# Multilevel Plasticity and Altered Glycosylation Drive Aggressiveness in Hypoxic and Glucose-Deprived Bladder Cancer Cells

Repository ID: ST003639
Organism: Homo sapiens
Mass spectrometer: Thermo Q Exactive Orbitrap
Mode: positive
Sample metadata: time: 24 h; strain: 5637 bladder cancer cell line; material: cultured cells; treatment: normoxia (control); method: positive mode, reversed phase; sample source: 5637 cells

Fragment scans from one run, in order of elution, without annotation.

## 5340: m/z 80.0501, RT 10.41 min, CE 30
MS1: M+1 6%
53.039 (2)
61.012 (1)
63.999 (7)
65.002 (1)
65.994 (1)
80.050 (100)

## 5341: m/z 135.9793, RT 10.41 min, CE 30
109.011 (100)

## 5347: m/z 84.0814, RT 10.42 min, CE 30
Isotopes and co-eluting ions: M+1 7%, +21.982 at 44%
76.716 (67)
84.081 (100)

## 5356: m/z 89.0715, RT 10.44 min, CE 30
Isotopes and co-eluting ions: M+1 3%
72.045 (100)
89.072 (7)

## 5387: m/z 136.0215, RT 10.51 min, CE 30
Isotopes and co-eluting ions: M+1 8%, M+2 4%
109.011 (2)
136.022 (100)

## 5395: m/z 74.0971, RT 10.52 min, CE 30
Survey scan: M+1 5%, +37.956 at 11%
74.061 (46)
74.097 (100)

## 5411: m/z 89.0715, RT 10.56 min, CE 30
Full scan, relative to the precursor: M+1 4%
72.045 (100)
89.072 (7)

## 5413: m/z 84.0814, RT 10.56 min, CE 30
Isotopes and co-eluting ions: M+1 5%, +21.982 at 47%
60.729 (60)
70.376 (65)
71.893 (69)
81.951 (100)

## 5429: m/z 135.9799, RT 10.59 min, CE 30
109.011 (100)

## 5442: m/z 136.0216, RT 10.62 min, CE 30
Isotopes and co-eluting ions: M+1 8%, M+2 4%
109.011 (2)
136.022 (100)

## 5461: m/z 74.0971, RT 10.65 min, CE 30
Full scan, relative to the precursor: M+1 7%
56.050 (1)
74.097 (100)

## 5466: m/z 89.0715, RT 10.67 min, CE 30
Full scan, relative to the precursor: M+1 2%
72.045 (100)
89.072 (8)

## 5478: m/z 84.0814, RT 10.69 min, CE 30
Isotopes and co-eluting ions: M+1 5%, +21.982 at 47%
53.778 (53)
56.125 (56)
58.371 (53)
59.654 (43)
61.296 (49)
68.785 (44)
70.119 (44)
84.082 (100)

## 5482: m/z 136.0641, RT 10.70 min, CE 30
109.011 (100)
136.061 (26)

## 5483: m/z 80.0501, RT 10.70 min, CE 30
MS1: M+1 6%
53.039 (2)
61.011 (1)
62.019 (1)
63.999 (5)
80.050 (100)

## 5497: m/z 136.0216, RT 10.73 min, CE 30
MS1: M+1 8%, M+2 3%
109.011 (2)
136.022 (100)

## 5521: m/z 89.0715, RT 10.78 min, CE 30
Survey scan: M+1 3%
72.045 (100)
89.072 (8)

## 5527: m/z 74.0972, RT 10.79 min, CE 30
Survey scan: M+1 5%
56.050 (1)
74.097 (100)

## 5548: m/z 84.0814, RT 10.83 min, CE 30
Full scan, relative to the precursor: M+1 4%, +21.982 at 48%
52.310 (77)
54.553 (97)
56.469 (89)
67.430 (100)
68.621 (92)

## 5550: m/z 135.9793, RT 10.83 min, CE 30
109.011 (100)
135.981 (27)

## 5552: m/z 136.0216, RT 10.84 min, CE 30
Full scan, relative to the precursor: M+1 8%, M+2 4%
109.011 (2)
136.022 (100)

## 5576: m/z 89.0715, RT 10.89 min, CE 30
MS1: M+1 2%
72.045 (100)
89.072 (7)

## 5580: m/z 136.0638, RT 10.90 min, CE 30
109.011 (100)

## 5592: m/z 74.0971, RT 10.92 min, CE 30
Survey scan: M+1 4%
56.050 (1)
58.066 (1)
74.097 (100)

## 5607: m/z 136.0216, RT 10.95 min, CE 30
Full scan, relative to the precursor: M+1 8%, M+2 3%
109.011 (3)
136.022 (100)

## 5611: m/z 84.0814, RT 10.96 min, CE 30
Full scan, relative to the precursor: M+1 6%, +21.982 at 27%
51.597 (63)
60.617 (61)
84.081 (100)

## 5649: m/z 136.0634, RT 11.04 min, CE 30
109.011 (100)

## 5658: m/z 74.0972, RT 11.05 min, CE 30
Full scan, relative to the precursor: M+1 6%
56.050 (1)
72.103 (1)
74.097 (100)

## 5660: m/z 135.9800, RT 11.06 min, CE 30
109.011 (100)

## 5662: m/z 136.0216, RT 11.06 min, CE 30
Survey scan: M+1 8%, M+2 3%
109.011 (2)
136.022 (100)

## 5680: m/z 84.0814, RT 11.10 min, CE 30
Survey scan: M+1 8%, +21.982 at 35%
50.651 (49)
56.223 (46)
59.538 (51)
65.132 (47)
84.082 (100)

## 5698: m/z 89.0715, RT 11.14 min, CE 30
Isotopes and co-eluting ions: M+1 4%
72.045 (100)
89.072 (7)

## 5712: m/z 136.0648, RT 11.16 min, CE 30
109.011 (100)
136.062 (41)

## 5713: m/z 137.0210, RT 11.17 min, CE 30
109.011 (100)
135.026 (35)

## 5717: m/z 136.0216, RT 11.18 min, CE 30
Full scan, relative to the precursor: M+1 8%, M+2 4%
109.011 (2)
136.022 (100)

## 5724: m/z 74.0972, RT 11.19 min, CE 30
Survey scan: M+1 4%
56.050 (1)
74.097 (100)

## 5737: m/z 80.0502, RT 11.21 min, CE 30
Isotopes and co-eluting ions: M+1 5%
53.040 (1)
61.011 (2)
63.999 (6)
80.050 (100)

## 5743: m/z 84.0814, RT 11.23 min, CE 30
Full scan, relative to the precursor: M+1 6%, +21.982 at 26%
57.765 (78)
59.173 (91)
67.533 (96)
68.369 (97)
68.571 (100)
69.755 (98)
72.655 (90)

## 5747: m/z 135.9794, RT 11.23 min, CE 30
109.011 (100)

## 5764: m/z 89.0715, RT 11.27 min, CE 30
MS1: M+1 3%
72.045 (100)
89.072 (8)

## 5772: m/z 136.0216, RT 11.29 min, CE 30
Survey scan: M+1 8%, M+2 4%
109.011 (2)
136.022 (100)

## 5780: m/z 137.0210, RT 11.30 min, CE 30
94.041 (25)
109.011 (100)
121.051 (29)
135.026 (27)

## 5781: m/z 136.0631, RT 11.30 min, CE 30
109.011 (100)
136.063 (52)

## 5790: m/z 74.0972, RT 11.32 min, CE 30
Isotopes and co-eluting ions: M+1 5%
56.050 (1)
58.066 (1)
74.097 (100)

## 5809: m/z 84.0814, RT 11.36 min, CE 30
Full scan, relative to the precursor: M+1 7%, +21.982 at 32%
55.055 (100)
62.507 (93)
68.893 (83)

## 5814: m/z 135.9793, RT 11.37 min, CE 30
109.011 (100)
135.981 (43)

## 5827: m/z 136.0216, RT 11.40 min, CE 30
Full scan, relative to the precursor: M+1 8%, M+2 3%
109.011 (2)
136.022 (100)

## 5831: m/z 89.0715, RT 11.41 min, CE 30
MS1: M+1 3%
72.045 (100)
89.072 (7)

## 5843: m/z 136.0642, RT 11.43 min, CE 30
109.011 (100)
136.063 (55)

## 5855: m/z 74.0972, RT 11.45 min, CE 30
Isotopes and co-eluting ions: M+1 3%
56.050 (1)
74.097 (100)

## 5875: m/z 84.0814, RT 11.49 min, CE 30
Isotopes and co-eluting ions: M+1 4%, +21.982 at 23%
51.377 (95)
56.028 (81)
56.782 (77)
58.139 (100)
73.321 (91)
75.531 (97)
77.120 (97)

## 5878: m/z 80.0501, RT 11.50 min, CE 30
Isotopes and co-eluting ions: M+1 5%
53.039 (2)
61.011 (1)
63.999 (5)
65.002 (1)
80.050 (100)

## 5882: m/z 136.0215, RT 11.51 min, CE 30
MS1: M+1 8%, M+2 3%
109.011 (2)
136.022 (100)

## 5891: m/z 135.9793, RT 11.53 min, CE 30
109.011 (100)
135.981 (44)

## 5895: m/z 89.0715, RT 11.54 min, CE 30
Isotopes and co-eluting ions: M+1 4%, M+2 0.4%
72.045 (100)
89.072 (8)

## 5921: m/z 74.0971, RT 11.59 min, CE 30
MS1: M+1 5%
56.050 (1)
74.097 (100)

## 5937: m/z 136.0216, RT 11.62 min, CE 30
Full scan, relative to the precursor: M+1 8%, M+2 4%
109.011 (2)
136.022 (100)

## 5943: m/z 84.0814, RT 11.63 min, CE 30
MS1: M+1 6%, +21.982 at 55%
62.855 (87)
63.237 (75)
77.510 (89)
84.082 (100)

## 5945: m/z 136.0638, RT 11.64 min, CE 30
109.011 (100)

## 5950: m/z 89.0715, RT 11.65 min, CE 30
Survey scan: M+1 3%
72.045 (100)
89.072 (6)

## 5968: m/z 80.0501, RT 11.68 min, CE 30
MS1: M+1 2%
53.039 (2)
63.999 (5)
80.050 (100)

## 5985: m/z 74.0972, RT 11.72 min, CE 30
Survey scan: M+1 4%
74.061 (23)
74.097 (100)

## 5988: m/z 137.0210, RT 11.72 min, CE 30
94.040 (28)
109.011 (100)
135.026 (36)

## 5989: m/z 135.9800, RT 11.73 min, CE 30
109.011 (100)
135.981 (25)

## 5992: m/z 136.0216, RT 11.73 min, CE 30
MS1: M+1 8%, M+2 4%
109.011 (2)
136.022 (100)

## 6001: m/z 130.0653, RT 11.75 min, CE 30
57.071 (76)
72.045 (4)
74.097 (100)
88.076 (5)
96.947 (2)
101.913 (3)
112.076 (2)
121.065 (2)
130.065 (61)

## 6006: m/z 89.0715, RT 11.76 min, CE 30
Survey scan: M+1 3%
72.045 (100)
89.072 (8)

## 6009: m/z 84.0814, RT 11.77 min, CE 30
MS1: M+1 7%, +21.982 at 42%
54.265 (62)
57.091 (61)
61.997 (65)
62.540 (74)
84.081 (100)

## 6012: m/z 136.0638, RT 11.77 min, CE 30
109.011 (100)

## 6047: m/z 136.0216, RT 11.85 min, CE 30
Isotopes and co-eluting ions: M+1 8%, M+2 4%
109.011 (1)
136.022 (100)

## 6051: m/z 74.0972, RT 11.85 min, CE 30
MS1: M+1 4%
56.050 (1)
74.097 (100)

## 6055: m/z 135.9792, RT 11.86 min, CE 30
109.011 (100)

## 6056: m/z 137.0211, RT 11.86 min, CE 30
109.011 (100)
121.051 (30)
135.027 (32)

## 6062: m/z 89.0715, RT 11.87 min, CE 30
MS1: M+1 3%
72.045 (100)
89.072 (7)

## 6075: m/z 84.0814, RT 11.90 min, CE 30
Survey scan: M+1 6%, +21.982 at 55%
54.224 (100)
60.733 (98)
72.900 (96)

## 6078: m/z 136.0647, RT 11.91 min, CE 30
109.011 (100)

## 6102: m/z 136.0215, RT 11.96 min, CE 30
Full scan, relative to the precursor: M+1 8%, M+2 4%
109.011 (2)
136.022 (100)

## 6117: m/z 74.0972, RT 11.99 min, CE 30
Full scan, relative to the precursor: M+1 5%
74.061 (17)
74.097 (100)

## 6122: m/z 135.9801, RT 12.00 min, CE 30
109.011 (100)
135.980 (39)

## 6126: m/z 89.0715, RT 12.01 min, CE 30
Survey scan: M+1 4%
72.045 (100)
89.072 (7)

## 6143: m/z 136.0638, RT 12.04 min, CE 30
109.011 (100)

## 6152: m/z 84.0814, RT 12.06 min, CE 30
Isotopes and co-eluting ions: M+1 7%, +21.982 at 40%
53.553 (81)
61.805 (100)
65.342 (94)

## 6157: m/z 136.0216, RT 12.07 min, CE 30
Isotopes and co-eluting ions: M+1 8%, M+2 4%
109.011 (2)
136.022 (100)

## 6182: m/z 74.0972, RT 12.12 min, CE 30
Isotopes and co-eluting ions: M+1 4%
56.050 (1)
74.097 (100)

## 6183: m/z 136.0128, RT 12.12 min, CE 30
109.011 (100)

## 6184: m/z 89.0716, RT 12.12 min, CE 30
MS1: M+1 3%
72.045 (100)
89.072 (7)

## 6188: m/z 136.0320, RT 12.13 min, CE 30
109.011 (100)

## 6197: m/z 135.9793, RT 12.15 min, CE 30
109.011 (100)

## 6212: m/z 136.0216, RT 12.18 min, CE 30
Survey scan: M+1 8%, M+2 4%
109.011 (2)
136.022 (100)

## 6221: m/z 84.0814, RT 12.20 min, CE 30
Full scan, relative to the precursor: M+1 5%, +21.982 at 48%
54.907 (97)
59.889 (100)

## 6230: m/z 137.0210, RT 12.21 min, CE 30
94.041 (34)
109.011 (100)
110.014 (30)
135.026 (34)

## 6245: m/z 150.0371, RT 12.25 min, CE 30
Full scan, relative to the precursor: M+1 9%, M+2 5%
109.011 (10)
150.037 (100)

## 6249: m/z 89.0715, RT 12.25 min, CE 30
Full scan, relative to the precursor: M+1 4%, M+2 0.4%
72.045 (100)
89.072 (9)

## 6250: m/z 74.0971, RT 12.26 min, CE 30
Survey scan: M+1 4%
56.050 (1)
74.097 (100)

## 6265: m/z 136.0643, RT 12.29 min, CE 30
109.011 (100)

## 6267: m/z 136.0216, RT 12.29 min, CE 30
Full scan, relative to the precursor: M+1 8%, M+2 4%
109.011 (2)
136.022 (100)

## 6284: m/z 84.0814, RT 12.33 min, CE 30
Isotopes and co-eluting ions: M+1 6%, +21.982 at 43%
52.986 (73)
54.029 (62)
84.081 (100)

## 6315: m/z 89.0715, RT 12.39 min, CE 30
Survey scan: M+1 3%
72.045 (100)
89.072 (8)

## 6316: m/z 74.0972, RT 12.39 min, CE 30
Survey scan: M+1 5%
74.061 (17)
74.097 (100)

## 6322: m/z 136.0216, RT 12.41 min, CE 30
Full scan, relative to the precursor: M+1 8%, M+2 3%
109.011 (1)
136.022 (100)

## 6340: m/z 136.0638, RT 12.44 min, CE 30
109.011 (100)

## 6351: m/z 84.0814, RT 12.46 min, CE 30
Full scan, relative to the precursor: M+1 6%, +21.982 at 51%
55.805 (66)
59.444 (75)
62.892 (84)
68.394 (100)
74.863 (78)
78.301 (75)

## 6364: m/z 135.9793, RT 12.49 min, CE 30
109.011 (100)
135.980 (29)

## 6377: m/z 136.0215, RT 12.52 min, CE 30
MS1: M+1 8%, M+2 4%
109.011 (3)
136.022 (100)

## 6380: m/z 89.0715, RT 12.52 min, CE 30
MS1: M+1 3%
72.045 (100)
89.072 (8)

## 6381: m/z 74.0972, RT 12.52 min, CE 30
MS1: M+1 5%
74.061 (15)
74.097 (100)

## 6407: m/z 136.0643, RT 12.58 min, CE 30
109.011 (100)
136.061 (52)

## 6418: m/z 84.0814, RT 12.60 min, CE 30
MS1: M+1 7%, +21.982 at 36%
58.900 (93)
64.776 (100)

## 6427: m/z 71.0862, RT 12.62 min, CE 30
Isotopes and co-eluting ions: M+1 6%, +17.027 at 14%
53.668 (100)
54.155 (79)
68.159 (88)

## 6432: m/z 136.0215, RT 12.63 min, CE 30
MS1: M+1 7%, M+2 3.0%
109.011 (2)
136.022 (100)

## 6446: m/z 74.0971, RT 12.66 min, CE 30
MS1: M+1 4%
74.061 (16)
74.097 (100)

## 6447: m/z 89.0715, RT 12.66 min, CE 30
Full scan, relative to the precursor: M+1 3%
72.045 (100)
89.072 (7)

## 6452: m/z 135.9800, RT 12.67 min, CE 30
109.011 (100)

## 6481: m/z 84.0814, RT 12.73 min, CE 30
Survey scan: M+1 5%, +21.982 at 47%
60.691 (41)
62.023 (40)
66.766 (45)
78.975 (44)
80.391 (42)
84.081 (100)

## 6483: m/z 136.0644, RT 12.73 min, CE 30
109.011 (100)

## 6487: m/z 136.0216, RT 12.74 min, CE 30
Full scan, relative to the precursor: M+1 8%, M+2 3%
109.011 (2)
136.022 (100)

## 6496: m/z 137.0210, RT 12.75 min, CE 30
94.040 (26)
109.011 (100)
121.051 (23)
135.026 (26)

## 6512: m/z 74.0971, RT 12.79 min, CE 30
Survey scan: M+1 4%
74.061 (16)
74.097 (100)
